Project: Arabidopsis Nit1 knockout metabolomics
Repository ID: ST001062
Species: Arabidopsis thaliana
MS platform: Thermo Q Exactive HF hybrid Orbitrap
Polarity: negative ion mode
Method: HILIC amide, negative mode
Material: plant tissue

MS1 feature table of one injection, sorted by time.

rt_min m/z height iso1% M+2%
4.27 367.041 4.4e5 - -
4.28 101.023 1.6e6 - -
4.28 73.028 8.6e5 - -
4.28 78.917 7.9e5 - -
4.28 80.915 7.5e5 - -
4.28 254.003 3.1e5 - -
4.29 287.005 5.0e5 - -
4.29 230.997 3.5e5 - -
4.29 83.013 2.6e6 6 -
4.29 144.001 2.6e6 - -
4.29 120.995 4.1e5 - -
4.29 817.514 3.6e5 39 -
4.29 67.018 3.4e5 - -
4.29 86.756 3.1e5 - -
4.30 400.945 1.1e6 15 -
4.30 259.119 8.7e5 - -
4.30 143.029 3.3e5 - -
4.30 254.091 2.7e5 - -
4.31 87.007 8.8e5 - -
4.31 176.817 7.0e5 - -
4.31 192.022 6.7e5 - -
4.31 315.003 3.9e5 - -
4.31 146.017 2.9e5 - -
4.32 80.916 3.7e6 - -
4.32 122.975 3.1e6 - -
4.32 178.815 1.1e6 - -
4.32 815.501 1.0e6 45 -
4.32 206.789 9.1e5 - -
4.32 220.018 8.2e5 22 -
4.32 384.050 4.7e5 - -
4.32 248.024 4.6e5 - -
4.32 397.808 3.8e5 - -
4.32 252.737 3.7e5 - -
4.32 67.736 3.6e5 - -
4.32 68.236 3.2e5 - -
4.32 78.918 3.2e6 - -
4.32 147.029 1.5e6 - -
4.32 143.034 8.5e5 - -
4.32 224.763 6.1e5 - -
4.32 204.791 5.9e5 - -
4.32 335.063 5.1e5 - -
4.32 325.078 3.9e5 - -
4.32 135.044 2.8e5 - -
4.32 68.997 2.7e5 - -
4.33 250.739 4.9e5 - -
4.33 208.786 4.0e5 - -
4.33 294.689 4.0e5 - -
4.33 296.687 3.2e5 - -
4.33 233.808 3.1e5 - -
4.33 290.955 3.0e5 - -
4.34 91.002 1.9e6 - -
4.34 222.765 8.2e5 - -
4.34 180.812 5.4e5 - -
4.34 220.766 3.6e5 - -
4.34 288.957 3.1e5 - -
4.37 117.018 9.3e5 - -
4.37 71.013 3.6e6 - -
4.37 417.141 1.1e6 11 -
4.37 119.049 3.0e5 - -
4.38 547.147 8.0e5 33 -
4.38 165.018 3.1e5 - -
4.39 345.119 2.0e6 19 -
4.39 231.932 8.1e5 - -
4.39 133.050 7.2e5 - -
4.39 104.006 5.7e5 - -
4.39 290.945 5.4e5 - -
4.39 295.103 5.3e5 11 46
4.39 444.137 3.8e5 26 -
4.39 321.027 3.5e5 - -
4.39 338.088 3.1e5 - -
4.39 299.114 3.0e5 - -
4.40 309.119 5.0e5 9 -
4.40 259.119 4.0e5 - -
4.40 361.151 2.8e5 - -
4.41 132.867 1.3e6 - -
4.43 89.023 1.3e6 - -
4.44 162.838 1.8e6 - -
4.44 100.003 9.9e5 - -
4.44 83.013 8.2e5 - -
4.44 521.203 6.9e5 30 -
4.44 567.209 2.8e5 - -
4.45 209.066 9.9e5 7 -
4.45 149.045 3.2e5 - -
4.46 163.060 5.2e5 - -
4.46 100.003 5.6e5 - -
4.47 91.002 2.0e6 4 -
4.47 309.083 9.3e5 - -
4.47 195.051 3.1e5 - -
4.50 112.984 3.6e5 - -
4.50 160.061 1.4e6 6 -
4.50 142.050 1.2e6 5 -
4.50 133.050 5.8e5 - -
4.52 112.987 2.4e6 - -
4.53 101.023 5.1e5 - -
4.55 299.077 3.8e5 17 -
4.57 146.938 9.6e5 3 -
4.57 186.113 2.8e5 - -
4.58 197.807 1.7e6 - -
4.58 195.810 1.4e6 - -
4.58 199.805 8.2e5 - -
4.58 164.835 7.9e5 - -
4.59 190.928 1.1e6 - -
4.60 187.860 2.7e6 3 67
4.60 214.880 1.8e6 2 32
4.60 353.859 5.3e5 9 33
4.60 241.899 4.5e5 - -
4.60 141.867 3.1e5 - -
4.60 311.135 2.8e6 12 2
4.60 160.841 2.6e6 - -
4.60 162.838 2.4e6 2 -
4.60 147.065 1.9e6 - -
4.60 323.099 1.2e6 11 2
4.60 83.013 5.9e5 - -
4.60 146.965 5.9e5 - -
4.60 351.862 5.8e5 - -
4.60 291.072 5.1e5 - -
4.60 211.028 5.1e5 - -
4.60 177.040 3.4e5 - -
4.60 102.948 3.2e5 - -
4.60 263.016 2.8e5 - -
4.60 179.038 2.7e5 - -
4.62 167.055 2.7e6 6 -
4.63 325.114 8.9e5 15 -
4.63 100.003 8.5e5 - -
4.63 100.011 7.2e5 - -
4.63 72.992 6.8e5 - -
4.63 322.094 6.2e5 - -
4.63 227.056 2.8e5 - -
4.63 71.013 3.8e6 - -
4.63 239.077 3.1e6 12 -
4.63 101.023 1.2e6 - -
4.63 254.028 3.6e5 - -
4.65 313.057 3.1e5 - -
4.66 263.057 4.7e5 - -
4.66 418.136 4.5e5 - -
4.66 272.934 4.5e5 - -
4.66 63.505 3.6e5 - -
4.66 182.969 3.4e5 - -
4.66 331.948 3.4e5 - -
4.67 83.013 3.8e6 - -
4.67 122.975 3.2e6 - -
4.67 208.985 3.1e6 6 38
4.67 147.029 2.3e6 - -
4.67 101.023 2.3e6 4 -
4.67 385.151 2.2e6 18 -
4.67 132.867 2.1e6 - -
4.67 400.945 2.0e6 13 -
4.67 390.037 1.6e6 - -
4.67 134.864 1.6e6 - -
4.67 124.987 1.5e6 - -
4.67 430.121 1.5e6 9 -
4.67 115.002 1.4e6 - -
4.67 87.007 1.3e6 - -
4.67 163.006 1.2e6 - -
4.67 275.041 1.2e6 - -
4.67 287.005 1.2e6 - -
4.67 321.064 1.1e6 7 -
4.67 127.003 8.6e5 - -
4.67 230.997 8.5e5 - -
4.67 100.932 7.8e5 - -
4.67 63.503 7.4e5 - -
4.67 256.046 7.0e5 - -
4.67 86.756 6.6e5 - -
4.67 96.959 6.0e5 - -
4.67 136.862 5.8e5 - -
4.67 189.003 5.7e5 - -
4.67 583.060 5.5e5 - -
4.67 355.034 5.3e5 - -
4.67 373.022 5.3e5 - -
4.67 255.054 5.2e5 - -
4.67 170.993 4.7e5 - -
4.67 279.055 4.6e5 - -
4.67 88.987 4.5e5 - -
4.67 447.959 4.4e5 - -
4.67 309.102 4.2e5 - -
4.67 503.196 4.0e5 - -
4.67 297.102 4.0e5 - -
4.67 67.018 3.8e5 - -
4.67 284.041 3.8e5 - -
4.67 315.003 3.5e5 - -
4.67 577.178 3.4e5 - -
4.67 325.185 3.4e5 - -
4.67 133.013 3.3e5 - -
4.67 749.535 3.3e5 - -
4.67 517.212 3.3e5 - -
4.67 68.997 3.3e5 - -
4.67 381.083 3.3e5 - -
4.67 409.044 3.3e5 - -
4.67 166.995 3.2e5 - -
4.67 174.015 3.2e5 - -
4.67 545.131 3.1e5 - -
4.67 147.044 3.0e5 - -
4.67 154.998 3.0e5 - -
4.67 86.758 3.0e5 - -
4.67 94.029 3.0e5 - -
4.67 311.169 2.9e5 - -
4.67 289.057 2.9e5 - -
4.67 340.924 2.9e5 - -
4.67 94.980 2.8e5 - -
4.67 359.135 2.8e5 - -
4.67 141.018 2.8e5 - -
4.67 303.036 2.7e5 - -
4.67 116.927 7.3e5 - -
4.69 73.028 1.5e6 - -
4.69 220.018 1.4e6 20 -
4.69 192.022 1.0e6 24 -
4.69 322.078 6.6e5 - -
4.69 146.017 4.5e5 - -
4.69 130.998 3.8e5 - -
4.69 240.997 3.2e5 - -
4.69 101.012 3.0e5 - -
4.69 91.002 2.0e6 - -
4.69 155.034 5.0e5 - -
4.70 122.024 2.9e5 - -
4.71 130.050 1.1e6 - -
4.71 414.105 7.3e5 32 -
4.71 237.040 1.9e6 13 -
4.71 281.088 1.0e6 15 -
4.71 330.083 7.9e5 - -
4.71 521.203 3.7e5 - -
4.71 227.056 3.2e5 - -
4.72 83.013 2.0e6 - -
4.73 115.069 1.5e6 - -
4.75 351.862 2.1e6 10 94
4.75 222.077 1.9e6 14 -
4.75 315.885 1.9e6 8 65
4.75 197.807 1.5e6 - -
4.75 195.810 1.2e6 - -
4.75 130.050 1.0e6 - -
4.75 96.959 9.9e5 - -
4.75 119.027 7.3e5 - -
4.75 199.805 6.8e5 - -
4.75 355.855 5.6e5 - -
4.75 305.088 5.1e5 - -
4.75 119.030 4.1e5 - -
4.75 480.101 3.8e5 - -
4.75 556.066 3.1e5 - -
4.75 369.119 3.0e5 - -
4.75 347.099 2.7e5 - -
4.75 345.119 4.4e5 28 -
4.77 74.990 3.2e5 - -
4.77 243.062 2.7e6 11 -
4.77 187.860 1.8e6 - -
4.77 214.880 1.4e6 - -
4.77 289.068 1.2e6 - -
4.77 194.996 1.1e6 - -
4.77 241.899 4.4e5 - -
4.77 216.877 4.3e5 - -
4.77 165.076 2.7e5 - -
4.78 291.084 3.5e5 - -
4.80 197.056 8.8e5 - -
4.80 306.058 8.8e5 - -
4.80 312.095 5.1e5 - -
4.80 367.063 3.2e5 - -
4.80 379.069 3.2e5 - -
4.80 164.001 2.9e5 - -
4.80 356.030 2.9e5 - -
4.80 279.039 2.7e5 - -
4.81 103.002 4.1e6 - -
4.81 254.031 2.8e5 - -
4.83 147.065 2.9e6 8 -
4.83 91.002 2.2e6 - -
4.83 208.985 2.2e6 6 35
4.83 339.094 1.8e6 11 -
4.83 101.023 1.4e6 - -
4.83 133.050 1.0e6 4 -
4.83 327.130 4.5e5 - -
4.83 379.125 3.9e5 10 -
4.83 158.045 3.4e5 - -
4.83 149.045 3.0e5 - -
4.83 353.108 2.9e5 - -
4.83 85.028 2.8e6 - -
4.83 304.068 1.4e6 13 -
4.83 179.038 6.1e5 - -
4.83 121.028 4.9e5 - -
4.83 173.000 4.8e5 - -
4.83 325.078 4.7e5 - -
4.83 287.005 4.6e5 - -
4.83 275.041 4.4e5 - -
4.83 173.050 4.2e5 - -
4.83 228.083 3.9e5 - -
4.83 172.965 3.5e5 - -
4.83 173.001 3.4e5 - -
4.83 159.029 3.3e5 - -
4.83 307.067 3.3e5 - -
4.83 186.040 2.9e5 - -
4.84 321.083 9.4e5 14 -
4.85 71.013 2.6e6 - -
4.85 385.151 1.8e6 17 -
4.85 101.023 1.3e6 - -
4.85 133.050 9.3e5 4 -
4.85 349.031 6.6e5 13 -
4.85 174.016 6.1e5 - -
4.85 179.055 4.8e5 - -
4.86 83.013 1.0e6 - -
4.86 444.137 3.0e5 - -
4.87 154.998 3.7e5 - -
4.87 170.993 3.1e5 - -
4.87 335.135 3.5e5 - -
4.88 311.135 1.9e6 15 -
4.88 551.178 1.6e6 29 8
4.88 263.041 4.5e5 - -
4.88 211.093 4.2e5 - -
4.88 184.074 3.7e5 - -
4.88 339.105 2.8e5 - -
4.92 139.050 3.4e5 - -
4.93 89.023 1.4e6 7 -
4.94 577.157 4.3e6 31 7
4.94 147.065 3.2e6 - -
4.94 71.013 2.5e6 - -
4.94 85.028 2.1e6 - -
4.94 117.018 1.2e6 5 -
4.94 133.050 9.7e5 - -
4.94 291.072 8.4e5 - -
4.94 173.045 5.7e5 - -
4.94 163.024 5.2e5 - -
4.94 623.163 4.8e5 31 -
4.94 161.081 3.4e5 - -
4.95 208.985 1.6e6 6 26
4.95 339.093 1.5e6 18 -
4.95 416.106 1.5e6 19 -
4.95 115.003 1.2e6 - -
4.95 352.104 7.8e5 - -
4.95 100.003 6.8e5 - -
4.95 179.038 6.4e5 - -
4.95 469.081 5.6e5 25 -
4.95 72.992 5.1e5 - -
4.95 224.023 5.1e5 - -
4.95 325.078 4.7e5 - -
4.95 581.189 3.5e5 24 -
4.95 162.967 3.2e5 - -
4.96 103.002 2.6e6 5 -
4.96 71.013 2.0e6 - -
4.96 117.018 1.3e6 - -
4.96 165.076 7.1e5 - -
4.96 429.068 4.8e5 24 -
4.97 85.028 1.6e6 - -
4.97 189.003 1.2e6 - -
4.97 161.008 5.9e5 - -
4.97 341.996 3.3e5 - -
4.97 430.121 2.8e5 - -
4.99 611.199 4.4e5 18 -
4.99 91.002 2.0e6 - -
5.00 147.065 1.8e6 - -
5.02 625.215 8.8e5 23 13
5.02 83.013 6.1e5 - -
5.02 119.027 4.1e5 - -
5.02 187.860 5.6e5 - -
5.02 189.857 3.0e5 - -
5.04 71.013 1.5e6 - -
5.04 292.031 4.2e5 - -
5.04 130.022 3.9e5 - -
5.05 551.178 2.0e6 30 7
5.05 355.104 3.3e5 22 -
5.05 184.061 2.9e5 - -
5.06 614.174 4.2e5 33 -
5.07 236.005 4.0e6 - -
5.07 132.867 1.3e6 - -
5.07 242.015 5.9e5 - -
5.07 224.005 4.4e5 - -
5.07 367.063 3.4e5 - -
5.07 63.503 3.2e5 - -
5.07 581.189 2.7e5 31 -
5.08 103.002 2.6e6 4 -
5.08 91.002 2.1e6 - -
5.08 399.170 1.9e6 20 3
5.08 130.022 3.9e5 - -
5.09 121.028 1.0e6 - -
5.09 277.020 1.8e6 9 2
5.09 381.115 6.0e5 17 -
5.09 422.131 3.4e5 19 -
5.10 75.007 1.6e6 - -
5.10 134.864 9.6e5 - -
5.10 136.862 3.5e5 - -
5.10 114.055 3.1e5 - -
5.11 132.867 1.3e6 - -
5.11 156.066 1.2e6 8 -
5.11 640.153 1.2e6 33 10
5.11 623.163 4.5e5 25 -
5.12 577.157 4.2e6 32 6
5.12 318.120 8.2e5 18 -
5.12 146.938 4.0e5 - -
5.12 96.959 2.8e5 - -
5.12 406.136 2.8e5 - -
5.12 83.013 6.4e5 - -
5.12 89.023 5.8e5 - -
5.12 379.125 3.3e5 23 -
5.13 297.119 2.9e6 13 3
5.13 261.025 1.3e6 11 -
5.14 351.862 1.3e6 - -
5.14 319.031 3.6e5 13 -
5.14 185.865 3.3e5 - -
5.14 194.927 3.0e5 - -
5.14 281.070 2.8e5 - -
5.15 199.805 1.4e6 - -
5.16 96.959 3.2e6 - -
5.16 197.807 2.7e6 - -
5.16 189.857 2.7e6 1 -
5.16 195.810 2.1e6 - -
5.16 71.013 1.3e6 - -
